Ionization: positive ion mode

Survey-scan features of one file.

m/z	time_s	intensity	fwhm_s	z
494.217	389	1.1e4	3	1
468.256	389	5.7e3	2	2
451.212	389	5.4e3	4	-
694.888	389	5.1e3	2	2
479.802	389	3.9e3	3	-
935.515	389	3.3e3	2	-
415.195	389	3.0e3	4	-
266.601	389	2.8e3	4	-
260.658	390	2.1e4	4	2
247.630	390	7.7e3	4	2
537.217	390	3.0e3	4	-
257.601	390	1.1e4	3	-
539.241	390	9.4e3	4	1
544.231	390	5.7e3	4	-
566.312	390	3.6e3	4	-
612.322	390	3.4e3	6	-
105.109	390	2.9e3	11	-
530.323	390	9.7e3	3	1
372.346	390	3.3e3	4	-
231.910	391	6.9e3	2	-
564.299	391	3.9e3	4	-
327.289	391	3.6e3	3	-
637.264	391	2.7e3	5	-
594.352	391	2.2e4	2	1
118.065	391	1.2e4	6	-
448.340	391	1.2e4	2	-
548.372	391	6.4e3	3	1
400.304	391	4.9e3	4	-
570.355	391	2.7e3	2	-
305.662	392	9.5e3	3	2
303.230	392	2.9e3	3	-
437.191	392	2.9e3	3	-
518.255	392	2.2e4	3	-
301.609	392	3.2e3	4	2
421.232	392	2.9e3	29	-
300.991	393	7.2e3	4	1
363.320	393	4.0e3	3	-
82.017	393	2.6e3	2	-
510.355	393	2.3e4	5	1
468.309	393	1.1e4	5	1
239.966	393	6.1e3	3	-
274.656	393	3.7e3	5	-
273.914	393	2.7e3	7	-
406.269	393	9.2e3	4	-
399.176	393	6.9e3	3	-
524.297	393	1.8e4	5	1
142.977	393	1.6e4	31	-
301.140	393	5.6e3	4	1
508.304	393	3.8e3	3	-
411.093	394	1.5e4	3	1
562.243	394	3.1e3	7	-
546.278	394	3.1e3	6	1
371.099	394	2.7e3	3	-
143.996	394	1.5e4	31	-
239.969	394	6.6e3	7	-
167.011	394	1.0e4	31	-
255.945	394	9.1e3	26	-
231.907	394	3.1e3	12	-
184.002	395	6.7e3	30	-
272.933	395	4.9e3	31	-
232.927	395	4.7e3	29	-
151.035	395	3.8e3	11	-
274.653	395	3.6e3	4	-
160.986	395	3.0e3	12	-
217.104	396	4.4e3	3	-
702.498	396	3.3e3	3	-
489.361	396	6.0e3	36	-
252.640	396	4.9e3	3	2
461.232	396	3.4e3	3	-
824.540	397	3.3e3	3	1
342.336	397	1.0e4	3	1
501.231	397	3.7e3	3	-
504.280	397	3.5e3	2	-
528.306	397	4.9e3	3	1
272.639	397	4.3e3	2	-
658.472	397	4.2e3	3	1
310.310	397	3.5e3	5	-
632.217	397	3.2e3	2	1
482.234	398	9.8e3	4	-
464.702	398	9.1e3	3	-
243.644	398	7.2e3	5	1
270.609	398	6.9e3	5	2
483.287	398	6.8e3	3	2
443.248	398	6.6e3	4	-
565.254	398	5.6e3	4	1
441.208	398	4.8e3	4	1
446.303	398	2.9e3	4	-
530.359	398	2.2e4	3	1
273.663	398	1.6e4	3	2
292.300	398	9.7e3	4	1
326.378	398	3.7e3	3	-
258.130	398	3.1e3	11	-
243.647	398	5.9e3	5	-
780.517	398	5.8e3	3	1
614.447	398	4.6e3	3	1
525.311	398	3.4e3	3	2
592.329	398	3.4e3	3	-
428.335	398	2.8e3	16	-
632.322	399	4.9e3	3	1
335.638	399	2.7e3	3	2
293.662	399	2.1e4	3	2
372.273	399	2.7e3	3	-
253.629	399	9.8e3	4	-
463.213	399	4.5e3	3	-
450.294	399	1.3e4	4	1
490.289	399	1.3e4	3	1
229.139	399	3.1e3	4	-
440.412	400	5.3e3	3	1
414.357	400	1.4e4	3	1
736.481	400	7.9e3	3	1
297.239	400	3.5e3	5	-
341.265	400	3.1e3	5	-
385.380	400	2.6e3	3	-
274.656	401	1.8e4	3	2
594.306	401	5.4e3	3	1
766.530	401	4.9e3	4	1
316.632	401	3.0e3	3	-
283.661	401	2.9e3	2	-
239.966	401	6.2e3	2	-
506.324	402	2.3e4	3	-
692.454	402	7.2e3	4	1
722.504	402	6.8e3	4	1
217.104	402	4.4e3	2	-
309.277	402	3.8e3	3	-
169.045	402	3.2e3	32	-
366.320	402	2.7e3	5	-
350.325	403	2.0e4	3	1
343.222	403	8.8e3	3	1
345.195	403	3.5e3	3	1
267.250	403	3.1e3	3	-
172.110	403	2.6e3	3	-
394.350	403	4.3e3	4	-
389.221	403	4.3e3	3	-
311.275	403	3.5e3	3	-
464.535	403	1.9e4	3	-
151.096	403	8.8e3	3	-
150.100	403	3.3e3	5	-
228.233	404	1.3e4	3	-
520.229	404	3.2e3	3	1
678.478	404	8.9e3	4	1
648.434	404	6.3e3	4	1
447.214	404	2.9e3	5	-
474.295	404	7.7e3	4	-
490.261	404	4.3e3	3	1
360.361	405	4.2e3	3	1
634.452	405	1.0e4	4	1
128.019	405	7.5e3	32	-
450.287	405	4.4e3	5	-
313.273	406	5.0e3	5	1
523.231	406	4.3e3	4	-
472.366	406	2.6e3	9	-
590.425	406	1.1e4	4	1
604.405	406	5.2e3	4	1
494.321	407	1.6e4	6	1
426.356	407	3.1e3	4	-
437.196	407	3.1e3	31	-
546.401	407	9.7e3	4	1
239.966	407	6.7e3	10	-
551.356	407	3.0e3	4	1
512.308	408	5.3e3	3	1
534.391	408	6.4e3	4	1
231.907	408	3.0e3	8	-
287.662	408	3.0e3	4	2
558.353	408	2.8e3	5	-
536.370	408	1.7e4	4	-
394.268	408	9.0e3	3	1
560.380	408	4.5e3	4	1
485.234	408	3.1e3	3	-
287.666	408	2.9e3	3	2
82.015	408	2.7e3	8	-
507.327	409	4.9e3	4	-
273.914	409	3.8e3	10	-
372.284	409	3.0e3	1	-
502.373	409	6.0e3	5	1
226.157	409	3.2e3	3	-
538.342	409	2.7e3	13	-
463.301	409	5.4e3	4	-
185.114	409	4.2e3	31	-
603.536	409	3.4e3	6	-
458.348	409	3.4e3	5	1
160.987	409	2.8e3	17	-
419.276	410	6.0e3	5	1
229.142	410	3.3e3	3	-
169.042	410	2.7e3	3	-
354.288	410	2.6e3	4	-
504.344	410	2.8e3	11	-
476.313	410	2.7e3	5	-
110.008	411	8.6e3	31	-
375.249	411	5.7e3	4	1
516.354	411	4.4e3	4	-
282.903	411	3.3e3	27	-
474.295	411	1.8e4	3	1
245.635	411	1.2e4	3	2
217.104	411	5.5e3	7	-
447.216	411	5.4e3	3	1
452.530	411	3.4e3	2	-
280.297	411	3.1e3	3	-
431.253	411	3.6e3	4	-
574.387	412	5.7e3	3	1
346.269	412	2.6e3	3	-
134.117	412	6.2e3	32	-
496.375	412	4.7e3	3	-
520.272	413	1.6e4	3	1
360.361	413	1.3e4	3	1
477.230	413	7.3e3	2	-
566.276	413	4.0e3	3	1
526.286	413	3.3e3	2	-
361.370	413	2.9e3	3	-
260.638	413	1.9e4	4	-
354.282	413	2.7e3	10	-
588.256	413	2.7e3	3	1
450.356	414	2.3e4	3	1
391.281	414	2.9e3	3	-
330.245	414	2.7e3	4	-
428.584	414	1.8e4	2	-
273.917	414	3.5e3	2	-
608.324	415	6.9e3	3	1
323.637	415	3.5e3	3	2
124.957	415	2.7e3	22	-
562.327	415	2.6e3	3	-
281.662	415	2.0e4	3	2
490.329	415	1.1e4	4	1
239.969	415	5.5e3	3	-
229.142	415	3.8e3	3	-
201.975	416	2.8e3	30	-
526.313	416	5.4e3	4	1
337.104	416	3.3e3	31	-
538.342	416	2.8e3	5	-
398.761	416	2.6e3	30	-
476.369	417	3.3e3	3	-
118.121	417	1.9e4	28	-
225.911	417	5.7e3	30	1
125.085	417	4.9e3	30	-
229.139	417	3.6e3	25	-
437.188	417	3.2e3	3	-
217.104	418	5.7e3	3	-
371.766	418	3.8e3	26	1
478.328	418	1.4e4	4	1
309.204	418	8.6e3	3	-
627.534	418	4.7e3	32	-
450.290	418	3.9e3	12	-
504.344	418	3.8e3	2	-
603.530	418	3.2e3	9	-
282.907	418	3.0e3	2	-
574.387	419	8.3e3	4	1
115.963	419	5.5e3	63	-
413.272	419	4.2e3	31	-
297.239	419	3.6e3	4	1
312.364	419	6.4e3	3	1
273.917	419	3.8e3	3	-
343.286	419	3.2e3	14	-
229.143	420	3.6e3	4	-
709.493	420	3.1e3	23	-
508.340	420	7.1e3	3	-
400.378	420	4.6e3	3	1
367.321	420	4.0e3	4	-
441.186	420	5.2e3	3	-
516.351	420	3.0e3	3	-
321.212	421	1.3e4	1	-
338.341	421	9.3e3	2	-
198.940	421	8.9e3	30	-
101.950	421	8.0e3	1	-
151.035	421	6.0e3	16	-
834.598	421	5.8e3	3	1
448.288	421	5.3e3	2	-
754.535	421	4.9e3	3	-
475.279	421	2.6e3	6	-
723.496	421	2.6e3	3	-
867.541	421	2.1e4	2	1
572.368	421	1.4e4	2	1
550.387	421	1.4e4	3	1
804.549	421	1.2e4	2	1
778.535	421	9.6e3	2	1
828.550	421	9.6e3	2	-
588.255	421	8.8e3	4	-
798.536	421	8.7e3	2	1
583.266	421	7.7e3	3	1
399.217	421	6.6e3	3	-
893.557	421	5.9e3	2	1
785.586	421	5.2e3	13	-
640.427	421	4.7e3	4	2
768.574	421	4.2e3	2	-
854.565	421	4.1e3	3	1
605.250	421	3.8e3	3	-
650.230	421	3.5e3	4	-
830.563	421	3.1e3	2	-
824.555	421	3.0e3	2	-
622.199	421	3.0e3	3	-
865.520	421	2.8e3	2	-
581.253	421	2.6e3	2	-
518.253	422	1.8e4	4	1
500.244	422	1.2e4	4	-
529.257	422	1.0e4	3	2
302.616	422	7.8e3	4	2
279.612	422	5.9e3	4	-
252.649	422	5.3e3	4	1
579.269	422	5.2e3	4	1
577.247	422	4.8e3	4	1
262.637	422	3.9e3	3	-
367.183	422	3.6e3	3	-
495.237	422	3.6e3	4	-
752.940	422	3.6e3	2	2
311.602	422	3.6e3	4	-
589.176	422	3.3e3	3	-
769.916	422	3.2e3	2	2
620.195	422	2.6e3	5	-
464.534	422	2.1e4	2	-
985.610	422	1.9e4	2	1
273.163	422	1.4e4	3	-
520.772	422	1.3e4	3	1
760.929	422	1.0e4	2	2
493.810	422	1.0e4	3	1
290.139	422	9.9e3	4	-
512.282	422	9.7e3	3	2
530.255	422	6.2e3	3	2
958.542	422	5.1e3	2	1
940.531	422	4.9e3	3	1
459.218	422	3.9e3	4	-
503.291	422	3.7e3	3	-
262.153	422	3.4e3	3	-
734.567	422	2.9e3	11	-
288.614	422	2.7e3	3	-
283.172	422	2.6e3	1	-
421.271	422	9.8e3	3	1
271.980	422	6.2e3	4	-
291.138	422	4.8e3	2	-
270.625	422	4.7e3	3	-
443.251	422	4.2e3	4	-
262.156	422	3.2e3	3	-
281.151	422	2.7e3	4	-
781.950	423	5.8e3	3	2
514.332	423	1.6e4	3	2
531.308	423	1.1e4	3	2
550.286	423	4.7e3	2	2
627.469	423	1.4e4	2	-
646.278	423	1.2e4	3	1
184.072	423	1.0e4	4	-
541.293	423	9.4e3	3	2
533.308	423	6.7e3	1	2
526.173	423	5.6e3	2	-
500.801	423	4.4e3	3	-
283.661	423	4.2e3	3	-
794.990	423	3.8e3	3	2
491.793	423	3.1e3	3	2
510.772	423	2.6e3	3	2
530.378	424	1.8e4	3	-
282.669	424	1.4e4	4	-
552.330	424	8.6e3	3	2
294.187	424	7.9e3	3	2
311.162	424	6.4e3	3	-
303.191	424	5.7e3	3	2
535.356	424	5.6e3	3	2
805.024	424	4.2e3	2	2
283.175	424	4.0e3	3	-
808.027	424	3.9e3	2	1
177.957	424	3.6e3	5	-
312.159	424	3.1e3	4	-
580.289	424	2.6e3	3	-
631.328	424	2.1e4	4	1
323.638	424	1.4e4	4	2
592.346	424	8.6e3	4	1
626.303	424	7.3e3	3	-
554.332	424	6.7e3	3	2
315.650	424	5.5e3	4	2
272.659	424	2.7e3	3	-
625.312	424	1.1e4	4	-
614.336	424	8.1e3	3	1
332.625	424	6.9e3	5	2
630.300	424	4.4e3	2	-
512.415	424	2.9e3	4	-
370.365	425	8.6e3	4	1
600.403	425	6.7e3	3	1
735.416	425	6.1e3	3	1
630.306	425	4.5e3	4	-
661.452	425	2.9e3	4	2
333.624	425	2.9e3	4	-
622.383	425	2.7e3	2	-
355.283	425	1.2e4	3	1
239.966	426	3.4e3	2	-
468.390	426	2.7e3	2	-
501.341	426	3.6e3	2	1
125.087	427	4.7e3	4	-
468.441	427	3.9e3	2	1
442.390	427	3.6e3	3	-
273.914	427	3.4e3	5	-
255.945	427	4.5e3	4	-
184.002	427	4.4e3	5	-
429.319	427	2.7e3	3	-
214.918	427	1.5e4	8	-
273.917	427	4.0e3	6	-
385.290	427	3.0e3	4	1
255.942	428	4.4e3	6	-
372.272	428	3.1e3	5	-
441.297	428	2.7e3	3	-
273.646	428	1.3e4	3	2
367.320	428	1.0e4	3	1
503.243	428	7.6e3	3	-
297.239	428	4.1e3	3	1
508.572	428	4.1e3	2	-
396.382	428	2.6e3	4	-
